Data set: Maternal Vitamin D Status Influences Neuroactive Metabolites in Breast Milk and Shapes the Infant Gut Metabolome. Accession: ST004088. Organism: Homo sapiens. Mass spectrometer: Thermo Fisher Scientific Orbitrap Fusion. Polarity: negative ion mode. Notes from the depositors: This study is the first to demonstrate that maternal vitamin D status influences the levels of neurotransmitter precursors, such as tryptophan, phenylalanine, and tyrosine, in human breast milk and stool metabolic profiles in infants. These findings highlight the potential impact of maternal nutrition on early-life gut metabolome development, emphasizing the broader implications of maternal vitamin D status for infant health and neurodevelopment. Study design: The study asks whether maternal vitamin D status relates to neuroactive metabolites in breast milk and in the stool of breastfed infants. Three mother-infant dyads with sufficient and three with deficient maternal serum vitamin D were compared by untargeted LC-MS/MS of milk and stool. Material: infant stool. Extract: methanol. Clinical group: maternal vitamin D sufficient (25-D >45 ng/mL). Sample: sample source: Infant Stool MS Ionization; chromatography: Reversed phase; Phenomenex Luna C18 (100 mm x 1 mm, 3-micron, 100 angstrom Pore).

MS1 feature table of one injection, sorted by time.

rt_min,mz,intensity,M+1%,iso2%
14.34,119.050,6.0e4,-,-
14.34,117.019,5.4e4,-,-
14.34,483.177,2.5e4,29,-
14.36,129.056,1.0e5,-,-
14.36,255.114,7.0e4,14,-
14.36,117.929,4.1e4,-,-
14.36,462.037,2.0e4,-,-
14.38,231.124,2.2e4,-,-
14.39,131.071,6.3e4,-,-
14.40,145.051,4.7e4,-,-
14.41,129.056,1.0e5,-,-
14.42,245.093,1.8e4,-,-
14.44,236.093,5.4e4,14,-
14.44,361.223,4.8e4,23,-
14.44,485.166,2.4e4,33,-
14.44,117.929,4.2e4,-,-
14.45,117.019,5.8e4,-,-
14.45,187.098,4.4e4,-,-
14.45,197.082,2.4e4,17,-
14.46,207.931,1.0e5,-,-
14.46,112.986,6.0e4,-,-
14.46,127.076,2.5e4,-,-
14.47,144.067,6.6e4,-,-
14.48,206.973,2.1e4,-,-
14.49,145.051,4.8e4,9,-
14.51,348.989,2.1e4,-,-
14.54,117.929,3.7e4,-,-
14.54,360.239,3.1e4,-,-
14.56,112.986,6.1e4,-,-
14.56,528.267,2.1e4,-,-
14.57,144.067,6.7e4,-,-
14.57,103.040,4.5e4,-,-
14.58,207.931,9.8e4,5,-
14.58,275.114,2.6e4,14,-
14.61,112.986,5.8e4,-,-
14.61,446.276,5.2e4,27,-
14.61,402.249,3.1e4,21,-
14.62,541.266,1.8e4,-,-
14.63,117.019,6.2e4,-,-
14.64,117.929,4.1e4,-,-
14.64,209.082,3.4e4,15,-
14.64,368.190,2.0e4,-,-
14.65,144.067,7.3e4,-,-
14.65,245.139,5.5e4,-,-
14.65,467.295,1.8e4,-,-
14.65,317.114,9.5e4,-,-
14.67,121.029,4.4e4,-,-
14.68,273.125,4.5e4,-,-
14.68,525.271,2.6e4,33,-
14.69,318.117,2.0e4,-,-
14.70,487.285,4.7e4,-,-
14.71,129.056,1.1e5,-,-
14.71,144.067,7.2e4,-,-
14.72,145.051,4.4e4,-,-
14.72,209.082,2.1e4,-,-
14.72,202.072,1.9e4,-,-
14.73,112.986,6.4e4,-,-
14.73,121.029,4.2e4,-,-
14.74,489.151,9.8e4,26,-
14.75,129.056,1.1e5,-,-
14.75,117.019,6.0e4,5,-
14.76,144.067,6.6e4,-,-
14.76,279.018,2.7e4,-,-
14.77,145.051,4.8e4,-,-
14.78,121.029,4.2e4,-,-
14.79,117.929,4.5e4,-,-
14.79,332.020,2.8e4,18,-
14.81,145.051,4.6e4,-,-
14.81,184.984,2.7e4,-,-
14.84,144.067,6.9e4,-,-
14.84,309.963,2.9e4,-,-
14.85,145.051,4.9e4,10,-
14.86,144.067,7.2e4,-,-
14.87,117.019,6.0e4,6,-
14.88,269.151,8.3e4,15,-
14.88,121.029,4.0e4,-,-
14.88,202.071,2.0e4,-,-
14.89,207.931,8.9e4,-,-
14.90,439.161,3.7e4,25,-
14.91,174.956,6.2e4,-,-
14.91,117.929,4.1e4,-,-
14.91,253.145,1.9e4,17,-
14.92,207.931,8.5e4,-,-
14.93,131.071,4.9e4,-,-
14.93,145.051,4.7e4,-,-
14.93,202.071,2.0e4,-,-
14.94,299.104,3.0e4,19,-
14.94,243.124,2.0e4,-,-
14.95,229.108,2.4e4,-,-
14.97,239.129,1.2e5,14,-
14.97,112.986,7.1e4,-,-
14.97,171.045,1.8e4,-,-
14.98,195.139,3.2e4,17,-
14.99,144.045,7.3e4,-,-
14.99,269.103,1.2e5,15,-
14.99,467.265,2.1e4,43,-
15.00,158.979,6.0e4,-,-
15.00,131.071,5.1e4,-,-
15.00,243.087,4.0e4,14,-
15.03,317.114,4.6e4,-,-
15.04,121.029,4.3e4,-,-
15.05,130.059,2.4e4,-,-
15.06,112.986,5.9e4,-,-
15.06,297.098,3.9e4,-,-
15.08,513.300,3.0e4,29,-
15.09,112.986,6.3e4,-,-
15.09,131.071,5.1e4,-,-
15.09,525.271,2.5e4,35,-
15.09,504.047,1.9e4,27,-
15.09,193.051,1.8e4,-,-
15.11,539.250,1.0e5,32,-
15.11,117.929,4.1e4,-,-
15.12,283.119,5.2e4,-,-
15.14,112.986,6.4e4,-,-
15.15,144.067,7.5e4,-,-
15.15,201.113,4.2e4,12,-
15.16,145.051,4.9e4,-,-
15.17,407.207,3.2e4,23,-
15.19,227.093,5.9e4,-,-
15.19,245.139,2.5e4,17,-
15.20,144.067,7.4e4,-,-
15.22,117.929,4.1e4,-,-
15.23,286.039,4.2e4,18,-
15.25,199.098,5.2e4,13,-
15.25,179.035,2.4e4,-,-
15.27,117.019,6.2e4,-,-
15.29,207.931,8.9e4,4,-
15.29,121.029,3.8e4,-,-
15.29,151.040,3.5e4,-,-
15.29,321.155,1.8e4,-,-
15.30,144.067,7.1e4,-,-
15.30,299.104,2.7e4,21,-
15.30,237.113,2.6e4,-,-
15.31,117.929,4.0e4,-,-
15.33,491.167,1.1e5,28,5
15.33,207.931,7.9e4,-,-
15.34,117.019,6.6e4,-,-
15.34,151.040,3.3e4,-,-
15.37,145.051,4.7e4,-,-
15.39,117.019,6.0e4,-,-
15.41,145.051,4.7e4,-,-
15.41,317.114,4.5e4,16,-
15.42,121.029,4.0e4,-,-
15.43,144.067,6.8e4,-,-
15.48,145.051,5.1e4,-,-
15.49,112.986,7.0e4,-,-
15.49,117.929,3.6e4,-,-
15.50,223.028,2.1e4,-,-
15.51,244.999,3.3e4,-,-
15.53,121.029,4.0e4,12,-
15.53,523.255,2.4e4,31,-
15.54,144.067,7.1e4,-,-
15.54,112.986,6.7e4,-,-
15.57,117.019,6.1e4,-,-
15.57,385.223,1.8e4,26,-
15.61,112.986,6.7e4,-,-
15.61,117.929,4.0e4,-,-
15.63,121.029,4.0e4,-,-
15.64,112.986,6.8e4,-,-
15.66,505.244,9.6e4,32,6
15.66,285.083,6.1e4,11,6
15.66,492.171,2.1e4,25,-
15.66,117.019,5.9e4,5,-
15.66,131.071,4.1e4,-,-
15.68,239.078,2.8e4,-,-
15.70,548.305,2.7e4,37,-
15.71,117.929,3.8e4,-,-
15.74,138.020,2.0e4,-,-
15.74,144.067,7.2e4,-,-
15.77,144.067,6.8e4,-,-
15.77,213.113,5.1e4,-,-
15.80,117.929,3.9e4,-,-
15.80,411.239,7.3e4,24,-
15.80,576.401,4.7e4,-,-
15.83,117.019,6.3e4,-,-
15.83,467.265,3.9e4,30,-
15.84,145.051,5.0e4,-,-
15.84,353.031,1.9e4,-,-
15.85,188.093,3.2e4,-,-
15.85,144.103,2.1e4,-,-
15.86,241.181,5.7e4,-,-
15.86,421.259,3.7e4,29,-
15.86,384.275,3.0e4,26,-
15.86,287.186,2.1e4,-,-
15.87,393.228,3.4e4,-,-
15.89,121.029,3.7e4,-,-
15.90,144.067,7.4e4,-,-
15.90,360.275,4.8e4,23,-
15.90,246.075,2.8e4,-,-
15.90,129.056,1.2e5,-,-
15.96,285.124,2.2e4,26,-
15.97,129.056,1.2e5,-,-
15.97,253.135,8.5e4,16,-
15.97,315.135,7.0e4,19,-
15.97,274.039,1.8e4,-,-
15.98,117.929,3.8e4,-,-
15.99,112.986,7.2e4,-,-
15.99,331.970,2.4e4,-,-
16.00,454.281,3.7e4,31,15
16.01,144.067,6.9e4,-,-
16.01,117.019,6.1e4,-,-
16.01,174.956,6.0e4,-,-
16.01,643.369,2.8e4,-,-
16.02,131.071,4.9e4,-,-
16.06,145.051,5.0e4,-,-
16.06,481.244,3.8e4,28,-
16.07,131.071,4.1e4,10,-
16.08,112.986,7.7e4,-,-
16.09,117.019,6.5e4,-,-
16.09,362.982,1.8e4,-,-
16.10,144.067,7.0e4,-,-
16.11,121.029,3.6e4,-,-
16.12,369.228,5.5e4,-,-
16.12,261.008,3.3e4,-,-
16.13,400.270,2.8e4,29,-
16.13,137.024,2.4e4,-,-
16.14,112.986,7.0e4,-,-
16.14,378.286,3.2e4,-,-
16.15,145.051,4.7e4,-,-
16.17,362.983,1.8e4,-,-
16.18,200.129,3.3e4,-,-
16.18,144.103,2.7e4,-,-
16.18,401.078,2.7e4,25,-
16.18,499.328,2.4e4,-,-
16.19,188.093,4.2e4,9,-
16.19,121.029,3.6e4,-,-
16.19,566.315,2.4e4,-,-
16.19,146.072,2.2e4,-,-
16.20,388.270,1.0e5,22,-
16.20,199.170,2.7e4,-,-
16.21,341.999,6.1e4,-,-
16.21,432.296,2.6e4,26,-
16.21,362.955,2.0e4,-,-
16.22,461.185,3.7e4,-,-
16.23,546.290,3.5e4,35,-
16.24,145.051,4.4e4,-,-
16.24,535.339,6.3e4,37,9
16.26,423.275,4.3e4,31,-
16.26,362.983,1.8e4,-,-
16.27,285.124,1.9e4,-,-
16.28,117.019,6.3e4,-,-
16.28,315.135,6.1e4,17,-
16.28,514.194,3.6e4,29,-
16.29,297.124,1.0e5,22,-
16.29,253.135,5.1e4,18,-
16.29,241.051,1.8e4,-,-
16.30,144.067,6.6e4,-,-
16.31,516.210,6.5e4,-,-
16.31,176.843,2.3e4,-,-
16.32,583.312,1.0e5,33,-
16.32,506.333,5.7e4,-,-
16.32,145.051,4.9e4,9,-
16.32,362.956,1.9e4,-,-
16.34,327.217,4.3e4,26,-
16.35,144.067,7.1e4,-,-
16.35,121.029,3.9e4,-,-
16.36,509.276,3.9e4,-,-
16.36,335.101,1.9e4,-,-
16.37,117.019,5.9e4,-,-
16.40,211.098,2.0e4,-,-
16.40,362.982,1.8e4,-,-
16.41,145.051,4.7e4,-,-
16.43,174.956,5.7e4,-,-
16.43,567.317,2.0e4,-,-
16.44,112.986,6.9e4,-,-
16.47,464.183,9.4e4,26,-
16.47,112.986,7.2e4,-,-
16.47,540.337,4.6e4,-,-
16.48,362.955,2.1e4,-,-
16.49,117.019,6.0e4,-,-
16.49,481.244,2.2e4,29,-
16.50,499.328,1.2e5,33,7
16.50,513.343,6.3e4,-,-
16.50,163.040,4.4e4,-,-
16.50,402.286,4.0e4,25,-
16.50,296.617,2.1e4,-,-
16.50,498.188,2.1e4,-,-
16.50,353.031,1.9e4,-,-
16.51,145.051,4.5e4,-,-
16.51,343.996,2.2e4,-,-
16.54,324.033,2.4e4,-,-
16.54,514.347,2.3e4,-,-
16.57,456.297,3.4e4,34,-
16.57,460.099,2.9e4,-,-
16.59,402.010,2.4e4,-,-
16.60,565.301,2.3e4,-,-
16.60,469.281,5.3e4,28,-
16.60,117.929,3.8e4,-,-
16.60,625.359,2.3e4,46,-
16.61,174.956,6.4e4,-,-
16.63,117.019,5.7e4,-,-
16.63,306.023,3.9e4,-,-
16.63,362.955,1.8e4,-,-
16.64,399.148,2.1e4,24,-
16.64,318.174,1.8e4,-,-
16.65,387.114,4.5e4,-,-
16.65,242.176,3.5e4,-,-
16.66,362.291,9.9e4,24,-
16.66,536.323,6.0e4,33,-
16.66,117.019,5.9e4,-,-
16.66,471.242,5.8e4,-,-
16.66,248.098,2.0e4,-,-
16.67,112.986,8.2e4,-,-
16.67,391.212,3.3e4,28,-
16.67,414.286,2.0e4,37,-
16.67,458.312,2.0e4,30,-
16.68,362.983,2.2e4,-,-
16.71,458.101,7.6e4,-,-
16.73,362.956,2.1e4,-,-
16.74,375.217,4.9e4,-,-
16.75,513.343,1.0e5,37,6
16.75,503.232,3.6e4,-,-
16.75,493.317,2.8e4,-,-
16.79,145.051,4.5e4,-,-
16.80,567.317,4.1e4,31,-
16.80,641.354,2.9e4,39,-
16.80,566.315,2.9e4,-,-
16.82,449.254,2.7e4,30,-
16.83,640.333,3.9e4,43,-
16.83,403.249,2.4e4,27,-
16.84,524.342,2.8e4,33,-
16.84,362.983,2.1e4,-,-
16.86,145.051,4.6e4,-,-
16.86,434.172,1.8e4,29,-
16.86,356.190,9.0e4,20,-
16.86,217.042,2.1e4,-,-
16.89,583.312,8.0e4,-,-
16.89,610.359,3.7e4,37,-
16.89,362.956,2.0e4,-,-
16.89,491.167,2.0e4,-,-
16.89,511.291,3.1e4,-,-
16.91,327.265,3.9e4,21,-
16.91,443.197,2.8e4,19,-
16.91,481.317,2.7e4,29,-
16.91,584.315,2.5e4,23,-
16.91,584.232,1.9e4,-,-
16.92,157.051,2.3e4,-,-
16.92,194.989,2.3e4,-,-
16.93,117.929,3.7e4,10,-
16.94,454.289,3.5e4,18,-
16.94,227.129,2.2e4,-,-
16.96,520.328,3.7e4,31,-
16.97,453.286,1.1e5,-,-
16.97,117.019,6.2e4,-,-
16.97,261.026,2.0e4,-,-
16.97,401.078,1.8e4,43,-
16.98,145.051,4.4e4,-,-
17.00,362.955,2.3e4,-,-
17.01,407.280,2.1e4,-,-
17.01,117.019,6.0e4,-,-
17.01,489.243,2.5e4,-,-
17.05,144.067,6.5e4,-,-
17.07,145.051,4.4e4,-,-
17.09,362.982,2.0e4,-,-
17.10,493.317,2.1e4,31,-
17.11,490.338,1.7e4,-,-
17.12,305.124,3.2e4,-,-
17.13,624.338,3.1e4,34,-
17.13,367.212,2.4e4,27,-
17.13,362.956,2.2e4,-,-
17.14,145.051,4.7e4,-,-
17.17,313.119,3.2e4,21,-
17.17,362.956,2.0e4,-,-
17.17,511.291,8.6e4,34,6
17.17,188.093,3.1e4,-,-
17.17,144.103,2.1e4,-,-
17.17,613.359,1.9e4,-,-
17.18,416.302,1.2e5,26,-
17.18,227.202,2.7e4,-,-
17.18,362.982,2.1e4,-,-
17.20,368.190,4.7e4,25,-
17.20,112.986,7.8e4,-,-
17.20,336.159,4.3e4,-,-
17.20,267.160,4.0e4,19,-
17.20,523.266,2.6e4,38,-
17.21,330.247,2.4e4,21,-
17.21,460.328,2.2e4,30,-
17.22,405.264,6.0e4,23,-
17.22,117.019,5.9e4,-,-
17.23,411.184,3.4e4,27,-
17.24,145.051,4.7e4,-,-
17.27,117.929,3.8e4,-,-
17.28,362.983,2.2e4,-,-
17.29,117.019,6.1e4,-,-
17.29,377.233,2.1e4,-,-
17.31,296.978,3.7e4,-,-
17.31,581.240,2.1e4,41,-
17.32,174.956,6.2e4,-,-
17.32,611.343,4.5e4,34,-
17.32,117.929,3.9e4,-,-
17.34,395.189,1.2e5,-,-
17.34,207.931,5.5e4,-,-
17.34,192.929,2.6e4,-,-
17.34,534.344,2.2e4,41,-
17.35,117.019,5.8e4,-,-
17.35,453.286,4.4e4,-,-
17.38,295.111,4.2e4,-,-
17.40,145.931,8.1e4,-,-
17.41,144.067,7.4e4,-,-
17.41,375.217,5.8e4,-,-
